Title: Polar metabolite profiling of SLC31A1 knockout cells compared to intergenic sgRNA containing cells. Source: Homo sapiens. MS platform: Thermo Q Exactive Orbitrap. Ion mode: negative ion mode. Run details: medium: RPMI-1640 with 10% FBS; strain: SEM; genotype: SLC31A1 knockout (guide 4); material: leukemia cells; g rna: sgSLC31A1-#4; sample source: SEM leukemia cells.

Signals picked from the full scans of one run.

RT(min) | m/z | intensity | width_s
10.96 | 226.036 | 7.1e5 | 13
10.96 | 481.076 | 3.0e5 | 5
10.96 | 545.967 | 2.9e5 | 12
10.96 | 377.053 | 2.7e5 | 8
10.96 | 140.983 | 2.6e5 | 9
10.96 | 453.052 | 2.5e5 | 14
10.96 | 114.020 | 2.3e5 | 10
10.96 | 482.059 | 2.2e5 | 8
10.96 | 306.064 | 1.9e5 | 7
10.98 | 263.475 | 1.5e6 | 12
10.98 | 321.027 | 1.5e6 | 25
10.98 | 507.043 | 5.9e5 | 10
10.98 | 414.052 | 5.4e5 | 10
10.98 | 408.059 | 4.0e5 | 9
10.98 | 78.959 | 3.1e5 | 21
10.98 | 264.474 | 2.8e5 | 15
10.98 | 197.914 | 2.2e5 | 18
10.98 | 435.078 | 2.1e5 | 16
11.00 | 426.022 | 1.2e6 | 12
11.00 | 219.015 | 7.8e5 | 10
11.00 | 451.053 | 7.1e5 | 14
11.00 | 350.073 | 4.8e5 | 20
11.00 | 320.031 | 4.7e5 | 23
11.00 | 579.065 | 4.4e5 | 10
11.00 | 329.051 | 4.0e5 | 13
11.00 | 319.031 | 3.1e5 | 16
11.00 | 348.038 | 2.5e5 | 6
11.00 | 444.062 | 2.4e5 | 12
11.00 | 278.052 | 1.8e5 | 25
11.02 | 134.046 | 1.7e6 | 12
11.02 | 392.028 | 1.7e6 | 8
11.02 | 245.030 | 1.0e6 | 14
11.02 | 391.032 | 5.3e5 | 8
11.02 | 162.041 | 3.9e5 | 10
11.02 | 335.006 | 3.3e5 | 8
11.02 | 402.036 | 2.4e5 | 8
11.02 | 432.047 | 1.9e5 | 10
11.02 | 139.040 | 1.8e5 | 7
11.04 | 321.046 | 2.2e6 | 12
11.04 | 497.058 | 1.1e6 | 8
11.04 | 206.031 | 1.1e6 | 9
11.04 | 403.032 | 7.2e5 | 9
11.04 | 127.040 | 2.0e5 | 10
11.06 | 452.049 | 1.3e6 | 14
11.06 | 146.009 | 1.1e6 | 9
11.06 | 154.014 | 1.0e6 | 13
11.06 | 74.025 | 7.9e5 | 9
11.06 | 433.043 | 6.1e5 | 13
11.06 | 537.053 | 3.4e5 | 15
11.06 | 496.062 | 3.1e5 | 6
11.06 | 185.009 | 3.0e5 | 9
11.06 | 153.990 | 2.5e5 | 92
11.06 | 154.996 | 2.3e5 | 8
11.06 | 102.020 | 2.2e5 | 7
11.06 | 307.031 | 1.9e5 | 38
11.08 | 315.036 | 1.5e6 | 15
11.08 | 149.009 | 1.3e6 | 10
11.08 | 201.040 | 6.6e5 | 12
11.08 | 453.033 | 4.4e5 | 18
11.08 | 365.017 | 4.2e5 | 8
11.08 | 526.072 | 4.1e5 | 10
11.08 | 335.073 | 2.7e5 | 12
11.08 | 154.003 | 2.1e5 | 38
11.08 | 318.047 | 2.1e5 | 17
11.10 | 426.982 | 2.0e6 | 13
11.10 | 527.069 | 1.8e6 | 10
11.10 | 414.068 | 7.8e5 | 18
11.10 | 196.025 | 5.1e5 | 8
11.10 | 463.053 | 4.1e5 | 16
11.10 | 118.014 | 3.9e5 | 8
11.10 | 280.994 | 2.4e5 | 14
11.10 | 364.021 | 1.8e5 | 6
11.12 | 378.036 | 1.1e6 | 14
11.12 | 135.023 | 1.1e6 | 12
11.12 | 240.999 | 7.9e5 | 14
11.12 | 257.030 | 3.9e5 | 39
11.12 | 504.959 | 3.7e5 | 16
11.12 | 243.014 | 3.4e5 | 21
11.14 | 281.051 | 1.7e6 | 20
11.14 | 295.067 | 8.2e5 | 24
11.14 | 161.009 | 7.7e5 | 20
11.14 | 402.995 | 6.8e5 | 7
11.14 | 87.009 | 6.7e5 | 8
11.14 | 277.037 | 5.9e5 | 27
11.14 | 272.041 | 5.7e5 | 16
11.14 | 312.094 | 3.8e5 | 15
11.14 | 310.988 | 3.4e5 | 40
11.14 | 154.996 | 2.2e5 | 17
11.15 | 204.051 | 1.6e6 | 14
11.15 | 103.004 | 1.6e6 | 12
11.15 | 173.009 | 9.2e5 | 10
11.15 | 134.986 | 7.2e5 | 14
11.15 | 735.983 | 3.6e5 | 9
11.15 | 541.066 | 2.3e5 | 10
11.15 | 381.067 | 1.8e5 | 33
11.17 | 565.049 | 2.0e6 | 13
11.17 | 407.027 | 1.9e6 | 10
11.17 | 88.988 | 1.4e6 | 25
11.17 | 406.031 | 7.1e5 | 8
11.17 | 306.052 | 6.8e5 | 14
11.17 | 111.009 | 6.3e5 | 13
11.17 | 616.996 | 3.9e5 | 15
11.17 | 399.042 | 3.7e5 | 8
11.17 | 422.785 | 3.1e5 | 16
11.17 | 280.056 | 2.0e5 | 21
11.19 | 438.982 | 1.9e6 | 9
11.19 | 437.019 | 1.6e6 | 18
11.19 | 479.048 | 5.6e5 | 20
11.19 | 184.025 | 5.3e5 | 15
11.19 | 72.993 | 5.0e5 | 10
11.19 | 105.757 | 3.9e5 | 18
11.19 | 404.083 | 2.5e5 | 17
11.19 | 415.071 | 2.4e5 | 16
11.19 | 223.046 | 2.2e5 | 22
11.19 | 440.998 | 2.0e5 | 9
11.21 | 534.969 | 2.3e6 | 10
11.21 | 307.048 | 2.0e6 | 16
11.21 | 435.059 | 2.0e6 | 16
11.21 | 647.006 | 1.5e6 | 9
11.21 | 240.015 | 6.3e5 | 12
11.21 | 434.062 | 6.1e5 | 15
11.21 | 423.253 | 4.7e5 | 16
11.21 | 278.057 | 4.4e5 | 9
11.21 | 346.041 | 1.7e5 | 14
11.23 | 135.024 | 2.4e6 | 15
11.23 | 117.019 | 2.1e6 | 12
11.23 | 279.053 | 1.7e6 | 17
11.23 | 350.042 | 8.2e5 | 25
11.23 | 134.047 | 5.0e5 | 12
11.23 | 365.073 | 3.4e5 | 33
11.23 | 297.025 | 2.4e5 | 35
11.23 | 199.170 | 2.0e5 | 42
11.23 | 437.005 | 2.0e5 | 28
11.23 | 397.964 | 1.8e5 | 38
11.25 | 134.988 | 1.2e6 | 15
11.25 | 209.019 | 1.1e6 | 17
11.25 | 135.021 | 6.9e5 | 17
11.25 | 495.043 | 5.9e5 | 14
11.25 | 228.997 | 5.2e5 | 30
11.25 | 207.025 | 4.3e5 | 10
11.25 | 422.055 | 2.9e5 | 8
11.25 | 156.030 | 2.3e5 | 21
11.27 | 265.056 | 1.3e6 | 10
11.27 | 423.046 | 9.9e5 | 21
11.27 | 135.040 | 3.5e5 | 16
11.27 | 331.031 | 1.8e5 | 17
11.29 | 266.052 | 4.0e5 | 9
11.29 | 352.041 | 3.7e5 | 17
11.29 | 343.031 | 3.4e5 | 21
11.29 | 135.046 | 2.3e5 | 17
11.29 | 101.004 | 2.2e5 | 22
11.29 | 426.954 | 1.9e5 | 72
11.31 | 104.035 | 2.4e6 | 10
11.31 | 135.036 | 1.3e6 | 25
11.31 | 229.035 | 8.2e5 | 13
11.31 | 135.073 | 7.1e5 | 15
11.31 | 135.037 | 5.2e5 | 45
11.31 | 422.797 | 2.6e5 | 12
11.33 | 132.030 | 2.4e6 | 5
11.33 | 271.046 | 4.9e5 | 29
11.33 | 209.009 | 3.4e5 | 48
11.33 | 139.040 | 2.3e5 | 29
11.33 | 419.064 | 2.0e5 | 13
11.33 | 127.040 | 1.7e5 | 10
11.35 | 392.028 | 5.1e5 | 9
11.35 | 375.038 | 3.6e5 | 7
11.35 | 362.005 | 3.5e5 | 9
11.35 | 521.059 | 3.0e5 | 25
11.35 | 391.032 | 2.3e5 | 30
11.35 | 156.001 | 2.0e5 | 44
11.35 | 105.023 | 1.9e5 | 10
11.37 | 437.037 | 6.7e5 | 15
11.37 | 275.052 | 3.9e5 | 9
11.37 | 491.048 | 3.2e5 | 16
11.37 | 203.067 | 2.9e5 | 8
11.37 | 319.044 | 2.0e5 | 10
11.37 | 354.997 | 2.0e5 | 9
11.37 | 263.060 | 1.9e5 | 12
11.37 | 537.053 | 1.8e5 | 16
11.37 | 507.043 | 1.8e5 | 14
11.39 | 221.030 | 1.8e6 | 17
11.39 | 134.047 | 6.3e5 | 23
11.39 | 197.977 | 5.6e5 | 48
11.39 | 351.057 | 4.0e5 | 32
11.39 | 267.015 | 2.0e5 | 22
11.40 | 247.046 | 2.1e6 | 10
11.40 | 179.020 | 8.0e5 | 9
11.40 | 423.077 | 6.9e5 | 27
11.40 | 381.048 | 3.4e5 | 30
11.40 | 435.077 | 2.2e5 | 17
11.42 | 262.057 | 1.9e6 | 10
11.42 | 242.031 | 8.2e5 | 12
11.42 | 270.025 | 7.9e5 | 13
11.42 | 332.062 | 7.0e5 | 18
11.42 | 395.028 | 5.4e5 | 13
11.42 | 136.994 | 4.6e5 | 37
11.42 | 218.031 | 4.1e5 | 12
11.42 | 125.002 | 3.8e5 | 55
11.42 | 153.990 | 3.6e5 | 17
11.42 | 467.048 | 3.5e5 | 16
